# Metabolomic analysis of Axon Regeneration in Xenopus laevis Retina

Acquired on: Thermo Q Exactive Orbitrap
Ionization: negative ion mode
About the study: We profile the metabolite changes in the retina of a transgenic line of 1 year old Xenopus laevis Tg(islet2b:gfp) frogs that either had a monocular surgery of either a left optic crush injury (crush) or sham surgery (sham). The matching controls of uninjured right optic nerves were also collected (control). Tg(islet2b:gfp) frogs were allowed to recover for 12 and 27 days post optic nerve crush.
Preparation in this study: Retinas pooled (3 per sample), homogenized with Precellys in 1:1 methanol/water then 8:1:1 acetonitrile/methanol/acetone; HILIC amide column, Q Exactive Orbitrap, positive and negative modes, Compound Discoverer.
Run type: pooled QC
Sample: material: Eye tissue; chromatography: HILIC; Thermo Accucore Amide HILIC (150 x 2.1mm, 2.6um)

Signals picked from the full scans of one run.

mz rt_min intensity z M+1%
247.7493 2.24 2.0e4 - -
118.0035 2.24 2.0e4 - -
349.9126 2.24 2.0e4 - -
161.8748 2.24 1.9e4 - -
197.8121 2.24 1.8e4 - -
145.9406 2.24 1.7e4 - -
188.9324 2.24 1.5e4 - -
166.8323 2.24 1.5e4 - -
175.9679 2.24 1.5e4 - -
339.1998 2.24 1.4e4 - -
292.7527 2.24 1.4e4 - -
156.9956 2.24 1.4e4 - -
251.7866 2.24 1.3e4 - -
161.8414 2.24 1.3e4 - -
196.9464 2.24 1.3e4 - -
209.9484 2.24 1.3e4 - -
210.8668 2.24 1.3e4 - -
170.9433 2.24 1.3e4 - -
238.8579 2.24 1.3e4 - -
143.8641 2.24 1.2e4 - -
264.9344 2.24 1.2e4 - -
139.8958 2.24 1.1e4 - -
273.7414 2.24 1.1e4 - -
383.1573 2.24 1.0e4 - -
89.0231 2.24 1.0e4 - -
188.8939 2.24 9.1e3 - -
486.0680 2.24 9.1e3 - -
232.7636 2.24 8.6e3 - -
126.8798 2.24 8.6e3 - -
186.8454 2.24 8.4e3 - -
156.8714 2.24 7.2e3 - -
301.7694 2.24 7.1e3 - -
232.8583 2.24 6.6e3 - -
468.0774 2.24 6.6e3 - -
250.7388 2.24 6.0e3 - -
250.1024 2.24 5.8e3 - -
437.0746 2.24 5.4e3 - -
601.0287 2.24 5.2e3 - -
141.8937 2.24 4.8e3 - -
173.0842 2.26 1.1e5 1 12
386.0746 2.26 9.8e4 1 17
243.8991 2.26 9.6e4 - -
68.9944 2.26 8.8e4 - -
180.8778 2.26 7.5e4 - -
271.7436 2.26 6.9e4 - -
328.1279 2.26 6.5e4 1 19
164.0039 2.26 6.5e4 - -
172.0829 2.26 6.3e4 - -
125.8991 2.26 6.3e4 - -
196.8107 2.26 6.3e4 - -
203.8192 2.26 6.1e4 - -
144.9907 2.26 6.1e4 - -
204.7909 2.26 5.9e4 - -
226.7605 2.26 5.9e4 - -
255.8220 2.26 5.6e4 - -
391.1890 2.26 5.6e4 - -
311.6976 2.26 5.6e4 - -
257.8191 2.26 5.4e4 - -
125.8979 2.26 5.2e4 - -
206.7888 2.26 5.2e4 - -
300.0965 2.26 5.2e4 1 20
194.9880 2.26 5.0e4 - -
190.9998 2.26 4.3e4 - -
212.8841 2.26 4.1e4 - -
260.8274 2.26 4.0e4 - -
307.9607 2.26 3.8e4 - -
235.8052 2.26 3.8e4 - -
224.8032 2.26 3.6e4 - -
345.1833 2.26 3.6e4 - -
283.7097 2.26 3.5e4 - -
146.9376 2.26 3.3e4 - -
138.0045 2.26 3.3e4 - -
245.8946 2.26 3.3e4 - -
237.7648 2.26 3.2e4 - -
146.9073 2.26 3.2e4 - -
236.0805 2.26 3.2e4 - -
187.1063 2.26 3.2e4 - -
337.0812 2.26 3.1e4 - -
206.0123 2.26 3.1e4 - -
289.7027 2.26 3.0e4 - -
273.8272 2.26 3.0e4 - -
432.0963 2.26 2.9e4 - -
258.8294 2.26 2.9e4 - -
268.7770 2.26 2.8e4 - -
158.8457 2.26 2.7e4 - -
169.8486 2.26 2.7e4 - -
834.5086 2.26 2.6e4 1 43
381.1600 2.26 2.4e4 - -
315.6935 2.26 2.3e4 - -
127.8961 2.26 2.3e4 - -
172.0815 2.26 2.2e4 - -
121.0032 2.26 2.2e4 - -
249.8487 2.26 2.2e4 - -
240.9017 2.26 2.1e4 - -
351.9104 2.26 2.1e4 - -
290.7545 2.26 2.0e4 - -
251.8457 2.26 2.0e4 - -
311.1686 2.26 2.0e4 - -
98.9055 2.26 1.9e4 - -
264.7644 2.26 1.9e4 - -
172.8670 2.26 1.9e4 - -
309.6995 2.26 1.9e4 - -
231.9313 2.26 1.8e4 - -
287.0780 2.26 1.7e4 - -
266.7792 2.26 1.7e4 - -
309.9583 2.26 1.7e4 - -
262.7666 2.26 1.7e4 - -
288.7564 2.26 1.6e4 - -
167.8507 2.26 1.6e4 - -
408.1789 2.26 1.6e4 - -
210.8835 2.26 1.5e4 - -
438.2431 2.26 1.4e4 - -
226.8012 2.26 1.4e4 - -
237.8504 2.26 1.4e4 - -
264.1353 2.26 1.4e4 - -
237.0875 2.26 1.3e4 - -
229.7906 2.26 1.3e4 - -
124.9539 2.26 1.2e4 - -
87.7126 2.26 1.2e4 - -
353.9082 2.26 1.2e4 - -
168.8861 2.26 1.2e4 - -
148.9054 2.26 1.1e4 - -
206.9212 2.26 1.1e4 - -
358.6787 2.26 1.1e4 - -
135.0747 2.26 1.1e4 - -
270.7743 2.26 1.1e4 - -
299.7200 2.26 1.0e4 - -
172.0793 2.26 9.9e3 - -
255.7701 2.26 9.8e3 - -
235.8524 2.26 9.7e3 - -
277.8212 2.26 9.7e3 - -
266.7616 2.26 9.5e3 - -
188.8434 2.26 9.4e3 - -
203.8169 2.26 9.2e3 - -
253.7725 2.26 9.2e3 - -
109.9984 2.26 9.0e3 - -
323.0135 2.26 9.0e3 - -
195.8053 2.26 9.0e3 - -
249.7890 2.26 8.7e3 - -
237.0902 2.26 8.7e3 - -
332.1227 2.26 8.3e3 - -
194.9237 2.26 8.2e3 - -
137.9934 2.26 8.1e3 - -
115.0025 2.26 8.0e3 - -
110.9745 2.26 7.6e3 - -
278.7116 2.26 7.5e3 - -
161.8643 2.26 7.4e3 - -
223.0020 2.26 7.0e3 - -
423.2227 2.26 6.6e3 - -
281.1255 2.26 6.6e3 - -
212.8816 2.26 6.5e3 - -
498.2797 2.26 6.2e3 - -
529.6422 2.26 6.2e3 - -
87.7120 2.26 5.6e3 - -
260.0045 2.26 5.4e3 - -
229.8149 2.26 5.3e3 - -
360.6766 2.26 4.8e3 - -
102.9008 2.26 4.7e3 - -
121.9119 2.28 2.0e4 - -
165.9021 2.28 1.6e4 - -
190.9568 2.28 9.3e3 - -
171.8467 2.28 8.5e3 - -
167.9002 2.28 8.3e3 - -
247.8095 2.28 6.1e3 - -
87.7113 2.28 6.1e3 - -
293.1784 2.28 6.0e3 - -
172.0840 2.30 4.6e4 - -
789.4136 2.30 8.7e3 - -
87.7131 2.30 7.4e3 - -
100.9026 2.30 7.2e3 - -
197.8019 2.31 9.8e3 - -
105.9592 2.37 2.9e4 - -
201.8211 2.38 1.0e5 - -
138.8591 2.38 8.9e4 - -
164.8352 2.38 8.9e4 - -
224.7625 2.38 8.3e4 - -
836.5238 2.38 1.0e4 1 54
154.9227 2.38 7.8e3 - -
169.8732 2.38 5.2e3 - -
217.8772 2.38 5.1e3 - -
161.8490 2.38 4.7e3 - -
199.8230 2.44 6.6e4 - -
180.9724 2.44 5.6e4 - -
135.0037 2.44 3.1e4 - -
172.1090 2.44 1.2e4 - -
172.1474 2.44 7.8e3 - -
384.9357 2.44 7.2e3 - -
225.8270 2.44 5.3e3 - -
190.9277 2.47 1.0e5 - -
105.9592 2.47 4.5e4 - -
118.0134 2.47 2.2e4 - -
195.8977 2.47 5.2e3 - -
138.8590 2.49 8.4e4 - -
201.8210 2.49 8.1e4 - -
182.8098 2.49 6.2e4 - -
194.9879 2.49 5.0e4 - -
191.9025 2.49 3.7e4 - -
212.8841 2.49 2.8e4 - -
224.8032 2.49 2.4e4 - -
258.9846 2.49 2.4e4 - -
